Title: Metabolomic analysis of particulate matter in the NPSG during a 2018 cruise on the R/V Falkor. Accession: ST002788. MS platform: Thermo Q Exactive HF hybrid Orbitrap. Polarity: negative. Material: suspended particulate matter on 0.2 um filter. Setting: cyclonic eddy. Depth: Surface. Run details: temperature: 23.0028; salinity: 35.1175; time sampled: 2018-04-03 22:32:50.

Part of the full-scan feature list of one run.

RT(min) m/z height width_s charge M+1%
8.91 111.019 6.1e4 8 - -
8.91 125.035 4.9e4 23 - -
8.91 119.024 4.5e4 13 - -
8.91 94.004 2.7e4 8 - -
8.91 139.050 2.4e4 9 - -
8.92 263.114 1.4e5 36 - -
8.92 289.093 3.1e4 6 - -
8.92 229.144 3.0e4 8 - -
8.92 225.089 2.7e4 10 - -
8.92 99.008 2.6e4 11 - -
8.94 100.003 3.2e4 38 - -
8.94 117.055 2.9e4 29 - -
8.94 138.859 2.3e4 5 - -
8.96 436.487 4.6e4 6 - -
8.96 221.067 3.3e4 11 - -
8.96 271.119 3.0e4 15 - -
8.96 164.038 2.3e4 6 - -
8.96 190.844 2.3e4 9 - -
8.96 129.268 2.1e4 9 - -
8.97 375.203 3.7e4 7 - -
9.00 164.046 2.8e4 7 - -
9.02 137.035 4.3e4 6 - -
9.02 123.044 2.0e4 6 - -
9.02 171.138 1.7e4 6 - -
9.03 89.968 3.3e5 13 - -
9.03 676.333 2.9e4 5 - -
9.03 130.809 2.4e4 6 - -
9.05 167.020 2.6e5 18 - -
9.05 61.017 9.7e4 10 - -
9.05 227.311 4.0e4 6 - -
9.08 125.899 9.3e4 34 - -
9.08 293.125 2.7e4 17 - -
9.08 128.515 2.7e4 9 - -
9.08 60.957 2.6e4 7 - -
9.08 321.156 2.1e4 4 - -
9.09 245.043 4.2e4 20 - -
9.11 132.953 2.7e4 15 - -
9.11 160.061 2.7e4 16 - -
9.11 150.030 2.6e4 19 - -
9.11 837.671 2.6e4 14 - -
9.11 259.082 2.5e4 8 - -
9.11 820.339 2.1e4 8 - -
9.11 293.176 2.0e4 8 - -
9.12 167.012 3.6e5 29 - -
9.12 130.040 1.8e5 6 - -
9.12 171.067 1.3e5 7 - -
9.12 131.035 1.2e5 6 - -
9.12 133.051 1.2e5 6 - -
9.12 122.035 1.1e5 6 - -
9.12 163.062 9.2e4 6 - -
9.12 154.017 8.9e4 19 - -
9.12 186.078 7.7e4 6 - -
9.12 90.009 7.4e4 7 - -
9.12 116.024 5.4e4 6 - -
9.12 89.013 4.7e4 8 - -
9.12 150.066 4.5e4 6 - -
9.12 172.062 4.5e4 9 - -
9.12 169.051 4.0e4 6 - -
9.12 196.801 3.8e4 20 - -
9.12 146.035 3.7e4 10 - -
9.12 257.925 3.6e4 35 - -
9.12 120.019 3.5e4 9 - -
9.12 80.024 3.4e4 9 - -
9.12 160.051 3.4e4 7 - -
9.12 516.658 3.4e4 9 - -
9.12 190.073 3.3e4 8 - -
9.12 184.062 3.1e4 14 - -
9.12 216.089 3.0e4 6 - -
9.12 199.061 2.9e4 9 - -
9.12 183.067 2.8e4 15 - -
9.12 213.089 2.7e4 12 - -
9.12 210.078 2.7e4 9 - -
9.12 129.268 2.6e4 6 - -
9.12 317.125 2.0e4 10 - -
9.14 783.006 8.4e4 16 - -
9.14 677.000 7.5e4 12 - -
9.14 383.485 6.8e4 7 - -
9.14 786.002 4.4e4 20 - -
9.14 640.334 4.3e4 14 - -
9.14 119.024 4.0e4 8 - -
9.14 465.985 3.9e4 10 - -
9.14 697.996 3.7e4 18 - -
9.14 121.040 3.6e4 21 - -
9.14 172.028 3.1e4 9 - -
9.14 165.019 2.9e4 9 - -
9.14 757.503 2.3e4 9 - -
9.14 307.974 1.8e4 5 - -
9.16 489.492 8.0e4 21 - -
9.16 625.994 6.5e4 6 - -
9.16 658.667 5.9e4 20 - -
9.16 384.483 4.5e4 20 - -
9.16 840.669 4.3e4 13 - -
9.16 252.974 4.1e4 30 - -
9.16 466.984 3.8e4 24 - -
9.16 410.985 3.4e4 16 - -
9.16 695.664 3.2e4 10 - -
9.16 731.003 3.0e4 7 - -
9.16 434.491 3.0e4 14 - -
9.16 838.505 2.8e4 7 - -
9.16 380.489 2.8e4 11 - -
9.16 352.989 2.7e4 6 - -
9.16 347.172 2.6e4 12 - -
9.17 123.901 2.0e5 35 - -
9.17 784.338 5.3e4 12 - -
9.17 438.486 4.5e4 18 - -
9.17 642.996 3.4e4 15 - -
9.17 267.111 3.3e4 7 - -
9.17 841.334 3.2e4 6 - -
9.17 236.928 2.5e4 7 - -
9.17 428.985 2.0e4 6 - -
9.19 329.483 1.8e5 18 - -
9.19 174.045 1.2e5 6 - -
9.19 176.042 7.8e4 6 - -
9.19 358.980 6.6e4 21 - -
9.19 436.488 6.4e4 9 - -
9.19 622.998 6.1e4 19 - -
9.19 497.660 5.9e4 16 - -
9.19 491.488 5.6e4 12 - -
9.19 305.977 5.0e4 27 - -
9.19 236.114 4.9e4 10 - -
9.19 821.004 4.3e4 12 - -
9.19 570.993 4.2e4 12 - -
9.19 496.994 4.2e4 13 - -
9.19 302.981 3.8e4 17 - -
9.19 787.001 3.5e4 9 - -
9.19 599.493 3.4e4 15 - -
9.19 288.103 3.2e4 6 - -
9.19 692.005 2.9e4 12 - -
9.19 604.330 2.2e4 6 - -
9.19 606.330 2.2e4 5 - -
9.19 675.669 2.1e4 4 - -
9.20 197.973 3.7e5 25 - -
9.20 144.969 3.3e5 24 - -
9.20 125.945 2.3e5 24 - -
9.20 838.007 2.2e5 7 1 62
9.20 836.009 1.6e5 8 1 63
9.20 328.485 1.6e5 18 - -
9.20 355.985 1.5e5 18 - -
9.20 356.983 1.5e5 21 - -
9.20 106.922 1.4e5 23 - -
9.20 838.673 1.4e5 6 3 99
9.20 303.980 1.3e5 23 - -
9.20 695.333 1.3e5 17 - -
9.20 694.668 1.2e5 16 - -
9.20 695.999 1.2e5 16 - -
9.20 836.675 1.1e5 15 3 98
9.20 515.993 9.9e4 18 1 45
9.20 327.486 9.7e4 23 - -
9.20 331.480 9.4e4 18 - -
9.20 694.002 9.2e4 16 1 33
9.20 199.970 9.1e4 20 - -
9.20 463.988 8.8e4 15 - -
9.20 693.337 8.8e4 14 - -
9.20 623.997 8.3e4 8 - -
9.20 785.004 8.2e4 13 - -
9.20 597.495 8.2e4 10 - -
9.20 697.331 8.2e4 9 - -
9.20 696.665 7.7e4 18 - -
9.20 461.991 7.7e4 19 - -
9.20 299.986 7.5e4 16 - -
9.20 596.497 7.5e4 9 - -
9.20 659.998 7.2e4 7 - -
9.20 286.107 7.1e4 13 - -
9.20 595.498 6.7e4 10 - -
9.20 802.006 6.6e4 11 - -
9.20 692.671 6.6e4 18 - -
9.20 622.000 6.4e4 17 - -
9.20 624.996 6.0e4 18 - -
9.20 800.675 5.9e4 3 - -
9.20 488.493 5.6e4 15 - -
9.20 730.003 5.4e4 10 - -
9.20 834.013 5.3e4 17 - -
9.20 332.479 4.9e4 18 - -
9.20 381.488 4.8e4 14 - -
9.20 801.340 4.5e4 13 - -
9.20 178.949 4.3e4 22 - -
9.20 146.966 4.3e4 18 - -
9.20 658.001 4.3e4 14 - -
9.20 837.508 4.2e4 15 - -
9.20 781.011 4.1e4 10 - -
9.20 542.495 4.0e4 15 - -
9.20 544.492 4.0e4 17 - -
9.20 127.896 4.0e4 17 - -
9.20 642.330 3.9e4 15 - -
9.20 782.340 3.8e4 13 - -
9.20 500.988 3.8e4 15 - -
9.20 553.325 3.7e4 20 - -
9.20 766.004 3.5e4 10 - -
9.20 428.320 3.5e4 14 - -
9.20 730.670 3.3e4 7 - -
9.20 800.008 3.3e4 18 - -
9.20 176.952 3.3e4 18 - -
9.20 764.674 2.7e4 6 - -
9.20 593.501 2.6e4 6 - -
9.20 804.668 2.5e4 18 - -
9.20 872.678 2.0e4 8 - -
9.22 462.990 1.7e5 18 - -
9.22 250.976 1.2e5 19 - -
9.22 498.325 1.0e5 9 - -
9.22 357.982 9.0e4 15 - -
9.22 659.332 7.5e4 11 - -
9.22 660.666 7.2e4 11 - -
9.22 803.337 6.0e4 7 - -
9.22 500.322 5.9e4 20 - -
9.22 605.662 5.3e4 4 - -
9.22 353.988 5.2e4 13 - -
9.22 834.678 5.2e4 13 3 124
9.22 408.988 5.1e4 10 - -
9.22 732.001 4.7e4 12 - -
9.22 594.500 4.6e4 18 - -
9.22 437.487 4.4e4 11 - -
9.22 785.667 3.7e4 6 - -
9.22 802.671 3.6e4 7 - -
9.22 768.001 3.4e4 7 - -
9.22 819.674 3.2e4 12 - -
9.22 568.996 3.2e4 17 - -
9.22 545.490 3.1e4 11 - -
9.22 766.671 3.1e4 15 - -
9.22 326.487 2.9e4 6 - -
9.22 661.330 2.9e4 17 - -
9.22 657.336 2.9e4 10 - -
9.22 756.505 2.8e4 14 - -
9.22 588.661 2.8e4 7 - -
9.22 587.995 2.8e4 13 - -
9.22 459.994 2.4e4 14 - -
9.23 193.979 5.4e5 26 - -
9.23 123.948 2.4e5 24 - -
9.23 108.919 1.4e5 25 - -
9.23 91.966 9.6e4 25 - -
9.23 498.991 7.9e4 10 - -
9.23 499.657 7.8e4 22 - -
9.23 169.008 2.0e4 7 - -
9.23 145.061 1.9e4 9 - -
9.25 112.984 6.1e4 42 - -
9.25 110.916 5.3e4 21 - -
9.25 426.323 2.4e4 4 - -
9.25 143.034 2.2e4 18 - -
9.25 99.008 1.9e4 18 - -
9.26 404.559 3.0e4 8 - -
9.26 300.984 1.9e4 6 - -
9.28 330.482 1.9e5 16 - -
9.28 127.942 7.5e4 19 - -
9.28 407.990 5.7e4 20 - -
9.28 598.494 5.6e4 29 - -
9.28 118.050 4.8e4 12 - -
9.28 786.335 3.9e4 6 - -
9.28 514.995 3.8e4 23 - -
9.28 445.322 3.4e4 10 - -
9.28 444.657 3.3e4 10 - -
9.28 113.023 3.2e4 20 - -
9.28 554.658 2.4e4 6 - -
9.28 546.489 2.1e4 5 - -
9.29 464.987 1.1e5 23 - -
9.29 460.993 8.9e4 18 - -
9.29 409.986 8.8e4 26 - -
9.29 517.990 7.4e4 17 - -
9.29 382.486 5.7e4 5 - -
9.29 435.490 4.6e4 22 - -
9.29 677.667 3.9e4 5 - -
9.29 427.654 3.3e4 16 - -
9.29 517.325 3.2e4 18 - -
9.29 426.989 3.0e4 14 - -
9.29 174.077 2.6e4 14 - -
9.29 621.001 2.5e4 6 - -
9.29 110.898 1.8e4 7 - -
9.31 301.983 1.3e5 26 - -
9.31 246.982 1.1e5 19 - -
9.31 490.490 7.8e4 15 - -
9.31 678.331 4.7e4 13 - -
9.31 783.673 4.7e4 18 3 116
9.31 411.984 4.7e4 27 - -
9.31 492.487 4.0e4 19 - -
9.31 513.997 3.8e4 18 - -
9.31 385.482 3.3e4 20 - -
9.31 551.329 3.2e4 4 - -
9.31 89.013 2.7e4 7 - -
9.32 354.986 1.4e5 17 - -
9.32 641.664 4.4e4 25 - -
9.32 543.493 4.1e4 7 - -
9.32 551.995 3.5e4 25 - -
9.32 733.001 2.2e4 8 - -
9.32 61.978 2.1e4 20 - -
9.34 136.880 1.5e5 69 - -
9.34 243.099 1.1e5 12 - -
9.36 163.043 5.5e4 16 - -
9.37 80.916 4.3e5 9 - -
9.37 148.863 3.0e5 36 - -
9.37 63.991 9.3e4 38 - -
9.37 128.998 5.3e4 7 - -
9.39 92.959 2.4e5 4 - -
9.39 112.998 7.5e4 47 - -
9.39 150.860 5.5e4 24 - -
9.39 130.503 3.6e4 18 - -
9.39 244.102 2.6e4 8 - -
9.40 135.029 1.0e5 28 - -
9.40 128.864 4.8e4 16 - -
9.40 71.013 3.3e4 14 - -
9.40 130.995 3.3e4 4 - -
9.42 130.916 4.9e4 27 - -
9.42 291.145 3.4e4 6 - -
9.43 116.917 6.6e4 13 - -
9.43 128.918 4.7e4 28 - -
9.45 128.515 4.2e4 13 - -
9.45 100.970 3.1e4 12 - -
9.45 217.030 3.0e4 11 - -
9.46 126.903 4.5e5 13 - -
9.46 155.058 2.1e5 22 - -
9.46 60.869 9.5e4 5 - -
9.46 204.825 6.6e4 4 - -
9.46 190.844 4.7e4 6 - -
9.46 130.504 4.1e4 6 - -
9.48 97.972 1.2e5 14 - -
9.48 154.061 9.9e4 22 - -
9.48 263.018 8.8e4 6 - -
9.48 169.917 8.1e4 7 - -
9.48 62.984 6.0e4 22 - -
9.49 159.905 2.1e5 10 - -
9.49 188.847 1.4e5 4 - -
9.49 232.925 9.8e4 6 - -
9.49 170.881 7.3e4 9 - -
9.49 205.849 6.3e4 5 - -
9.49 131.274 5.1e4 15 - -
9.49 605.541 3.6e4 8 - -
9.51 228.806 4.7e5 4 - -
9.51 206.846 4.7e5 6 - -
9.51 188.879 4.5e5 6 - -
9.51 312.909 3.5e5 5 1 21
9.51 168.916 3.4e5 8 - -
9.51 170.913 3.2e5 8 1 17
9.51 208.843 3.0e5 5 - -
9.51 186.882 2.6e5 7 - -
9.51 217.930 2.5e5 6 - -
9.51 204.848 2.4e5 6 - -
9.51 190.877 2.1e5 6 - -
9.51 330.919 1.9e5 6 - -
9.51 282.771 1.8e5 4 - -
9.51 214.859 1.7e5 6 - -
9.51 219.927 1.6e5 6 - -
9.51 212.862 1.6e5 7 - -
9.51 258.921 1.5e5 6 - -
9.51 216.856 1.2e5 5 - -
9.51 311.912 1.1e5 6 - -
9.51 186.850 8.2e4 4 - -
9.51 332.917 7.4e4 6 - -
9.51 192.874 5.7e4 6 - -
9.51 329.923 4.8e4 5 - -
9.51 173.008 3.8e4 8 - -
9.52 208.934 2.8e5 10 - -
9.52 108.936 2.4e5 14 - -
9.52 242.080 1.1e5 7 - -
9.52 210.840 1.1e5 6 - -
9.52 163.062 1.0e5 6 - -
9.52 65.013 8.7e4 13 - -
9.52 110.933 8.1e4 9 - -
9.52 286.912 7.9e4 8 - -
9.52 187.883 7.2e4 7 - -
9.52 234.931 6.8e4 8 - -
9.52 168.884 6.6e4 6 - -
9.52 235.082 5.7e4 10 - -
9.52 184.893 4.5e4 8 - -
9.52 237.124 4.4e4 12 - -
9.54 292.073 1.4e5 9 - -
9.54 210.931 1.0e5 10 - -
9.54 178.036 8.5e4 17 - -
9.54 160.841 7.8e4 8 - -
9.54 162.838 7.6e4 7 - -
9.56 346.056 4.6e5 20 - -
9.56 150.950 3.2e5 13 - -
9.56 136.862 3.1e5 11 - -
9.56 74.961 2.5e5 16 - -
9.56 151.950 1.3e5 9 - -
9.56 181.966 8.2e4 6 - -
9.56 88.003 5.6e4 24 - -
9.57 169.833 4.1e5 6 - -
9.57 167.836 4.1e5 5 - -
9.57 171.831 2.6e5 5 - -
9.57 170.833 2.0e5 9 - -
9.57 168.835 1.2e5 6 - -
9.57 195.810 5.9e4 10 - -
9.59 152.947 2.0e5 7 - -
9.59 97.065 1.3e5 45 - -
9.59 172.830 1.1e5 11 - -
9.59 98.973 9.5e4 17 - -
9.59 60.973 9.3e4 6 - -
9.59 335.172 8.1e4 6 - -
9.59 210.938 8.0e4 7 - -
9.59 307.140 7.9e4 11 - -
9.60 88.039 1.6e5 5 - -
9.60 84.008 1.3e5 20 - -
9.60 76.958 9.5e4 12 - -
9.60 156.942 5.5e4 4 - -
9.62 318.096 1.6e5 7 - -
9.62 197.022 6.4e4 6 - -
9.63 60.869 4.7e5 5 - -
9.63 173.082 1.7e5 49 - -
9.63 171.006 1.5e5 10 - -
9.63 127.896 8.0e4 14 - -
9.63 317.161 7.4e4 5 - -
9.63 125.035 7.0e4 16 - -
9.65 60.967 5.6e5 9 - -
